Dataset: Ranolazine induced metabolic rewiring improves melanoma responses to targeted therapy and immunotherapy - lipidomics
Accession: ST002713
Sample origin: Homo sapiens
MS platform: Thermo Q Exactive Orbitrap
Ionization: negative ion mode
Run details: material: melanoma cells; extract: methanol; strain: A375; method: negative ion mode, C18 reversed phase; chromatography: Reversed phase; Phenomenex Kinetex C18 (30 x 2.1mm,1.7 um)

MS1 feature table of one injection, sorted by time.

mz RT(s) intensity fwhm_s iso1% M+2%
562.900 15 1.6e6 6 - -
181.071 15 1.6e6 7 - -
342.913 15 1.5e6 7 - -
536.858 15 1.5e6 6 - -
400.872 15 1.4e6 7 - -
318.869 15 1.4e6 6 - -
260.976 15 1.4e6 7 - -
174.930 15 1.3e6 6 - -
458.831 15 1.2e6 6 - -
342.896 15 1.1e6 5 - -
702.862 15 1.1e6 5 - -
482.876 15 1.1e6 6 - -
424.917 15 1.1e6 7 - -
456.834 15 1.1e6 6 - -
618.861 15 9.1e5 6 - -
560.819 15 8.7e5 7 - -
260.893 15 8.5e5 6 - -
700.865 15 8.5e5 6 - -
318.851 15 8.2e5 6 - -
620.776 15 7.7e5 6 - -
176.909 15 6.7e5 7 - -
538.837 15 6.4e5 6 - -
400.854 15 6.3e5 6 - -
622.857 15 5.9e5 5 - -
676.820 15 5.8e5 5 - -
536.774 15 5.6e5 6 - -
540.834 15 5.6e5 5 - -
538.772 15 5.5e5 6 - -
596.731 15 5.3e5 5 - -
480.813 15 5.3e5 6 - -
738.773 15 4.9e5 5 - -
378.807 15 4.5e5 6 - -
458.813 15 4.2e5 5 - -
762.816 15 3.9e5 5 - -
554.829 15 3.7e5 8 - -
598.728 15 3.4e5 5 - -
460.828 15 3.3e5 6 - -
758.823 15 3.2e5 5 - -
305.023 16 2.1e7 7 9 2
223.020 16 1.1e7 9 6 -
362.982 16 1.1e7 8 8 29
282.958 16 1.0e7 8 - -
280.979 16 8.3e6 8 8 31
444.985 16 7.2e6 8 11 33
364.961 16 6.2e6 8 - -
526.988 16 5.0e6 7 12 31
446.964 16 3.6e6 6 - -
608.992 16 3.1e6 7 - -
584.947 16 2.9e6 6 - -
666.950 16 2.0e6 6 - -
528.967 16 1.9e6 7 - -
690.995 16 1.8e6 7 - -
586.945 16 1.7e6 7 - -
642.906 16 1.6e6 6 - -
644.904 16 1.3e6 6 - -
668.950 16 1.1e6 6 - -
748.954 16 1.0e6 5 - -
200.972 16 9.8e5 8 - -
724.909 16 9.6e5 6 - -
726.907 16 9.4e5 6 - -
610.990 16 9.1e5 7 - -
772.998 16 9.1e5 6 - -
584.864 16 8.6e5 7 - -
562.816 16 8.0e5 6 - -
760.820 16 7.5e5 5 - -
784.865 16 7.1e5 6 - -
562.881 16 6.9e5 6 - -
808.909 16 6.9e5 5 - -
518.918 16 6.3e5 6 - -
750.951 16 5.8e5 6 - -
724.826 16 5.7e5 5 - -
748.870 16 5.7e5 6 - -
618.778 16 5.3e5 6 - -
668.865 16 5.2e5 6 - -
704.859 16 5.1e5 5 - -
520.915 16 4.9e5 5 - -
354.912 16 4.8e5 7 - -
564.897 16 4.5e5 6 - -
646.903 16 4.5e5 5 - -
678.736 16 4.4e5 5 - -
436.914 16 3.9e5 7 - -
602.920 16 3.9e5 6 - -
658.880 16 3.8e5 6 - -
496.871 16 3.3e5 5 - -
134.046 16 3.2e5 10 - -
544.960 16 3.1e5 6 - -
890.913 16 3.0e5 5 - -
296.953 16 2.9e5 6 - -
356.908 16 2.9e5 6 - -
496.852 16 2.7e5 5 - -
506.938 16 2.6e5 6 - -
912.960 16 2.5e5 5 - -
634.835 16 2.4e5 5 - -
348.966 16 2.1e5 7 - -
646.818 16 1.9e5 6 - -
141.016 18 5.0e7 10 4 -
387.026 18 2.4e7 7 11 2
469.029 18 1.4e7 7 14 -
551.033 18 8.2e6 7 16 -
633.036 18 4.4e6 7 19 -
